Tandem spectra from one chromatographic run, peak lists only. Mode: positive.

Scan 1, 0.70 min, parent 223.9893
{190.9885 (10000) | 162.9937 (9800) | 134.9988 (9771) | 116.9883 (6855) | 144.9832 (3037) | 172.9782 (2991) | 218.9837 (2600) | 98.9777 (1853) | 153.0093 (1377) | 126.9726 (852)}

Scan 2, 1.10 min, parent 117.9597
{58.0651 (10000) | 59.0729 (6270) | 76.9329 (490)}

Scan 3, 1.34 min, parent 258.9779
{100.0216 (10000) | 146.0273 (5488) | 55.9344 (1473) | 207.8756 (744) | 167.9735 (649) | 175.1748 (601) | 212.0016 (579) | 130.9789 (536)}

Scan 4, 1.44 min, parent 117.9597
{58.0650 (10000) | 59.0728 (6484) | 76.9328 (624)}

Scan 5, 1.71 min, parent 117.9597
{58.0650 (10000) | 59.0728 (6426) | 76.9328 (632)}

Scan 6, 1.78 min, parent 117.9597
{58.0650 (10000) | 59.0728 (6240) | 76.9328 (673)}

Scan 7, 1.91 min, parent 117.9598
{58.0654 (10000) | 59.0732 (6040) | 76.9333 (658)}

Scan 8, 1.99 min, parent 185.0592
{126.0104 (10000) | 98.9612 (4541) | 116.9719 (4019) | 53.9389 (2520) | 117.9797 (1506) | 57.9346 (1469) | 75.9451 (1344) | 70.9416 (1130) | 99.9690 (1100) | 88.9521 (1027)}

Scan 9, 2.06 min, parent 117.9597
{58.0650 (10000) | 59.0728 (6230) | 76.9328 (658)}

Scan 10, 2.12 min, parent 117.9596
{58.0654 (10000) | 59.0732 (6416) | 76.9333 (637)}

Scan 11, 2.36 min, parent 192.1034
{177.0786 (10000) | 192.1021 (5498) | 149.0835 (1764) | 148.0758 (415)}

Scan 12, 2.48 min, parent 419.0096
{147.0442 (10000) | 149.0236 (1716) | 71.0853 (681) | 265.1295 (578) | 107.9325 (550) | 117.0757 (515) | 86.9870 (497)}

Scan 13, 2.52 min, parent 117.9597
{58.0650 (10000) | 59.0728 (6372) | 76.9328 (623)}

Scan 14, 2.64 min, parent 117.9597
{58.0650 (10000) | 59.0728 (6416)}

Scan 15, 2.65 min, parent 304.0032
{147.0441 (10000) | 130.9627 (2458) | 208.8838 (2185) | 119.0492 (2039) | 180.8885 (1047) | 172.9737 (945) | 157.9664 (564) | 226.8932 (556) | 153.9783 (550) | 272.8820 (534)}

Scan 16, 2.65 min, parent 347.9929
{147.0443 (10000) | 191.9873 (1781) | 218.9745 (1776) | 119.0491 (1011) | 208.8838 (807) | 146.0368 (421)}

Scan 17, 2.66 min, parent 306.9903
{147.0442 (10000) | 119.0491 (2632) | 132.9586 (2430) | 218.9747 (1941) | 133.9609 (931) | 174.9691 (732) | 175.9713 (714) | 91.0545 (592) | 156.9768 (479) | 113.1470 (479)}

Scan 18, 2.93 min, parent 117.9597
{58.0650 (10000) | 59.0728 (6328) | 76.9328 (509)}

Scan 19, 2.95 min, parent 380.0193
{148.0484 (10000) | 147.0450 (8145) | 233.0287 (5527) | 234.0323 (3740) | 170.0306 (1609) | 191.9883 (1270) | 169.0266 (1208) | 140.8843 (506)}

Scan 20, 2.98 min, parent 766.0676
{147.0441 (10000) | 285.9935 (2235) | 259.9772 (1936) | 272.9852 (1909) | 260.9850 (1653) | 275.9721 (1249) | 219.9829 (799) | 173.9612 (718) | 157.9661 (653) | 218.9746 (608)}

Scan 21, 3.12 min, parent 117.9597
{58.0650 (10000) | 59.0728 (6255) | 76.9328 (500)}

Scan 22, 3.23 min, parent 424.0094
{147.0450 (10000) | 191.9881 (2372) | 219.9833 (1294) | 218.9752 (1235) | 275.9728 (1038) | 111.1490 (515)}

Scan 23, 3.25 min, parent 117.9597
{58.0650 (10000) | 59.0728 (6470) | 76.9328 (433)}

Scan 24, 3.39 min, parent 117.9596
{58.0651 (10000) | 59.0729 (6562) | 76.9329 (481)}

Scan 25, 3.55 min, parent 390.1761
{133.0657 (10000) | 107.0498 (9619) | 175.0767 (7710) | 147.0814 (4966) | 161.0609 (1229) | 193.0887 (910) | 85.0288 (609) | 289.3313 (547)}

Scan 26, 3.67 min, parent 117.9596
{58.0650 (10000) | 59.0728 (6553) | 76.9328 (486)}

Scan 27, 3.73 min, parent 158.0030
{78.9968 (10000) | 97.0074 (5674) | 74.9373 (2034) | 106.9918 (1857) | 75.9352 (1576) | 60.9865 (1165) | 93.9456 (1150) | 92.9481 (728) | 53.9390 (710) | 70.9417 (701)}

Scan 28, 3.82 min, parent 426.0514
{246.9925 (10000) | 223.9765 (6665) | 343.9975 (4497) | 177.0545 (2920) | 264.1228 (2788) | 241.9873 (2209) | 314.9951 (1595) | 237.9555 (1021) | 194.9736 (1000) | 265.0034 (942)}

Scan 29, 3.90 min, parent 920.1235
{462.0038 (10000) | 343.9977 (5039) | 581.0179 (4045) | 463.0110 (3955) | 580.0087 (3884) | 452.0188 (3804) | 341.9822 (3655) | 464.9919 (3521) | 598.0192 (3330) | 599.0262 (3157)}

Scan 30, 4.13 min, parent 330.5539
{192.1020 (10000) | 137.0596 (4741) | 175.0755 (2177) | 143.0491 (2162) | 151.0752 (839) | 69.0332 (684) | 132.9583 (446)}

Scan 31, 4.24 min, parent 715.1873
{121.0310 (10000) | 325.0784 (4263) | 337.0786 (3860) | 379.0906 (3340) | 421.1019 (1888) | 403.0912 (1768) | 307.0678 (1747) | 355.0896 (1454) | 121.0201 (1270) | 499.1145 (1245)}

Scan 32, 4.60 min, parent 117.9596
{58.0650 (10000) | 59.0728 (6606) | 76.9328 (690) | 59.9301 (451)}

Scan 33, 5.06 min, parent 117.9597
{58.0650 (10000) | 59.0728 (6016) | 76.9328 (534)}

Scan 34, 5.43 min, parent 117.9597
{58.0650 (10000) | 59.0728 (6187) | 76.9328 (560)}

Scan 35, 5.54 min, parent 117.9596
{58.0650 (10000) | 59.0728 (6260) | 76.9328 (706)}

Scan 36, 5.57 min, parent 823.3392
{494.1915 (10000) | 476.1811 (2372) | 496.2070 (2056) | 299.1025 (1555) | 464.1805 (943) | 450.2023 (853) | 422.1701 (770) | 418.1760 (748) | 138.0909 (626) | 287.1028 (595)}

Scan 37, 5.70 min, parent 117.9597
{58.0654 (10000) | 59.0732 (6260) | 76.9333 (629)}

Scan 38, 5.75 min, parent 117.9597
{58.0650 (10000) | 59.0728 (6191) | 76.9328 (546)}

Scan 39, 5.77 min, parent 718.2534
{191.0732 (10000) | 151.0411 (3406) | 181.0525 (3271) | 177.0577 (2069) | 137.0616 (2014) | 209.0847 (1868) | 149.0618 (1274) | 181.0886 (1172) | 167.0728 (1157) | 131.0509 (1028)}

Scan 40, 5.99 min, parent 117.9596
{58.0650 (10000) | 59.0728 (6216) | 76.9328 (410)}

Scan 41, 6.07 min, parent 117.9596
{58.0650 (10000) | 59.0728 (6157) | 76.9327 (424)}

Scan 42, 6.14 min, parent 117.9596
{58.0649 (10000) | 59.0728 (6172) | 76.9328 (405)}

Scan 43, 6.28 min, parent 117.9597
{58.0651 (10000) | 59.0729 (6289)}

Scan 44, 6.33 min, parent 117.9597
{58.0654 (10000) | 59.0732 (6440)}

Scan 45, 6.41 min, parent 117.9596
{58.0649 (10000) | 59.0728 (6602)}

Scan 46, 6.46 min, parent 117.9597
{58.0650 (10000) | 59.0728 (6440)}

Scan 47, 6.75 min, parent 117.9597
{58.0650 (10000) | 59.0728 (6309)}

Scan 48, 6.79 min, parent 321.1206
{180.0781 (10000) | 177.0547 (4539) | 208.0730 (3237) | 165.0547 (2407) | 176.0468 (1141) | 167.0704 (1113) | 148.0518 (702) | 147.0441 (559) | 193.0495 (559) | 137.0598 (488)}

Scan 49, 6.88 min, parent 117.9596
{58.0650 (10000) | 59.0728 (6201)}

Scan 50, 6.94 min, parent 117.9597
{58.0650 (10000) | 59.0728 (6455)}

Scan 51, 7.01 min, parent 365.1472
{180.0783 (10000) | 177.0549 (5161) | 208.0732 (4314) | 165.0547 (2045) | 176.0462 (1510) | 148.0514 (806) | 98.0598 (696) | 193.0496 (608) | 147.0439 (603) | 167.0702 (451)}

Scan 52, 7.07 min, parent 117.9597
{58.0654 (10000) | 59.0732 (6289)}

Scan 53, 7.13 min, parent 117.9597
{58.0650 (10000) | 59.0729 (5977)}

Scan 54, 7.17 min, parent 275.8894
{98.0599 (10000) | 205.0498 (2157) | 137.0598 (1086) | 190.0262 (867) | 208.8830 (557) | 180.8884 (495)}

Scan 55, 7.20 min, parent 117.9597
{58.0651 (10000) | 59.0729 (6450)}

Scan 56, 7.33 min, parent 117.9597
{58.0654 (10000) | 59.0732 (6357)}

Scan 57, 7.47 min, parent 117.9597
{58.0654 (10000) | 59.0732 (6406)}

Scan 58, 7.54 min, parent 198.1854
{53.9389 (10000) | 74.9373 (2734) | 115.9639 (2205) | 70.9416 (1993) | 126.9554 (1914) | 94.9654 (1514) | 88.9522 (1411) | 92.9480 (1324) | 133.9502 (936) | 112.9759 (756)}

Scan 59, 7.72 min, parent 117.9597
{58.0650 (10000) | 59.0728 (6592)}

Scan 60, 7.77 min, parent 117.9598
{58.0650 (10000) | 59.0728 (6538)}

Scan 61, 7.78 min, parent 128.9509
{69.0450 (10000) | 55.9346 (1591) | 69.9339 (1277) | 70.9420 (672) | 88.9524 (621) | 101.1006 (601) | 91.8719 (492)}

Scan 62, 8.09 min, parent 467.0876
{222.0886 (10000) | 194.0934 (2700) | 191.0695 (1423) | 179.0702 (1136) | 181.0854 (802) | 335.1369 (749) | 207.0654 (471)}

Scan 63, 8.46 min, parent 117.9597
{58.0650 (10000) | 59.0729 (6274)}

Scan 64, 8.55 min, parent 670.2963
{207.0668 (10000) | 304.1209 (2495) | 175.0404 (1638) | 165.9318 (478)}

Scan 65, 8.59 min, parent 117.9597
{58.0651 (10000) | 59.0729 (6494)}

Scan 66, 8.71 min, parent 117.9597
{58.0650 (10000) | 59.0728 (6631)}

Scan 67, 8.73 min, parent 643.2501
{207.0668 (10000) | 322.1313 (6401) | 272.0942 (4409) | 321.1238 (2554) | 435.1802 (2017) | 208.0748 (1821) | 304.1207 (1246) | 175.0405 (834) | 217.0506 (817) | 320.1145 (801)}

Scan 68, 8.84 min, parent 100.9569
{59.0602 (10000) | 60.0442 (3499) | 58.0286 (999) | 55.0541 (805)}

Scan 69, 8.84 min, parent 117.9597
{58.0650 (10000) | 59.0728 (6313)}

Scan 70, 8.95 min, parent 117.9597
{58.0650 (10000) | 59.0729 (6230)}

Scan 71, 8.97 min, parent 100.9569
{59.0602 (10000) | 60.0442 (3782) | 58.0287 (1058) | 59.0322 (547)}

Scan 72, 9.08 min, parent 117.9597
{58.0654 (10000) | 59.0732 (6377)}

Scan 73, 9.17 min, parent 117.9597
{58.0650 (10000) | 59.0728 (6221)}

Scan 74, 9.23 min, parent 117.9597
{58.0650 (10000) | 59.0728 (6519)}

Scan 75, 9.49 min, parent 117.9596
{58.0650 (10000) | 59.0728 (6650)}

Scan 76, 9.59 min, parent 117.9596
{58.0650 (10000) | 59.0728 (6133) | 76.9328 (486)}

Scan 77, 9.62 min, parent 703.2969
{657.2711 (10000) | 658.2789 (8301) | 685.3032 (5854) | 497.1940 (3250) | 556.2087 (2474) | 630.2467 (2296) | 557.2164 (1899) | 629.2394 (1354) | 659.2842 (1157) | 674.2744 (991)}

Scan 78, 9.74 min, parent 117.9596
{58.0650 (10000) | 59.0728 (6699)}

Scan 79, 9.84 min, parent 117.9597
{58.0650 (10000) | 59.0728 (6216)}

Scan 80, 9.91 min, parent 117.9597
{58.0650 (10000) | 59.0728 (6240)}

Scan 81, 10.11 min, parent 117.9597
{58.0650 (10000) | 59.0728 (6406)}

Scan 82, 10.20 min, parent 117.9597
{58.0651 (10000) | 59.0729 (6182)}

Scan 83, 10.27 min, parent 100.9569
{59.0603 (10000) | 60.0442 (2312) | 58.0288 (782) | 87.8618 (443)}

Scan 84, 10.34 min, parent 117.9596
{58.0650 (10000) | 59.0728 (6284)}

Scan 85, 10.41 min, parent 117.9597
{58.0654 (10000) | 59.0732 (6118)}

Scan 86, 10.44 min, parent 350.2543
{133.1044 (10000) | 115.0938 (9287) | 105.0730 (4934) | 143.0888 (4644) | 171.1204 (4360) | 87.0623 (3284) | 109.0317 (1637) | 135.0838 (1595) | 91.0210 (1547) | 117.0727 (1100)}

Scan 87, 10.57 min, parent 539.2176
{150.0550 (10000) | 151.0583 (3970) | 201.0545 (1335) | 202.0583 (1003) | 89.0594 (710) | 133.0858 (480)}

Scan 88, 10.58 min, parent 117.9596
{58.0651 (10000) | 59.0729 (6226)}

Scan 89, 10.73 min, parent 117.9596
{58.0651 (10000) | 59.0729 (6533)}

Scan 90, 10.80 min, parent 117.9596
{58.0650 (10000) | 59.0729 (6333)}

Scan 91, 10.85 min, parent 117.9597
{58.0650 (10000) | 59.0728 (6045)}

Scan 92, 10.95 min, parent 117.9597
{58.0650 (10000) | 59.0728 (6279)}

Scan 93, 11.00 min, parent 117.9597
{58.0654 (10000) | 59.0732 (6221)}

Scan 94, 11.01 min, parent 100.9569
{59.0602 (10000) | 60.0443 (3384) | 58.0287 (534)}

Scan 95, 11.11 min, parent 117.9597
{58.0650 (10000) | 59.0728 (6294)}

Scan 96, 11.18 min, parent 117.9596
{58.0650 (10000) | 59.0728 (6582)}

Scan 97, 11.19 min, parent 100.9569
{59.0602 (10000) | 60.0441 (2756) | 58.0286 (587)}

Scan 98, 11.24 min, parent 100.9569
{59.0602 (10000) | 60.0442 (2600)}

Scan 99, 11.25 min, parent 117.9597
{58.0654 (10000) | 59.0732 (6377)}

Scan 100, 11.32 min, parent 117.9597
{58.0650 (10000) | 59.0728 (5908)}

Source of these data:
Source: Piper
Acquired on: Orbitrap ID-X
Study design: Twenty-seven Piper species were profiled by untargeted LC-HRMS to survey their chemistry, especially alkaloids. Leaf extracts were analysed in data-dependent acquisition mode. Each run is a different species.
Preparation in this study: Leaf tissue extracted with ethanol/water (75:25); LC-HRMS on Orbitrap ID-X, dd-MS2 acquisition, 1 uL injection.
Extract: ethanol/water 75:25
Material: leaf
Method: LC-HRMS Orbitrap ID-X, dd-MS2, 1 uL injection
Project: Piper Plants LC-HRMS Screening
Repository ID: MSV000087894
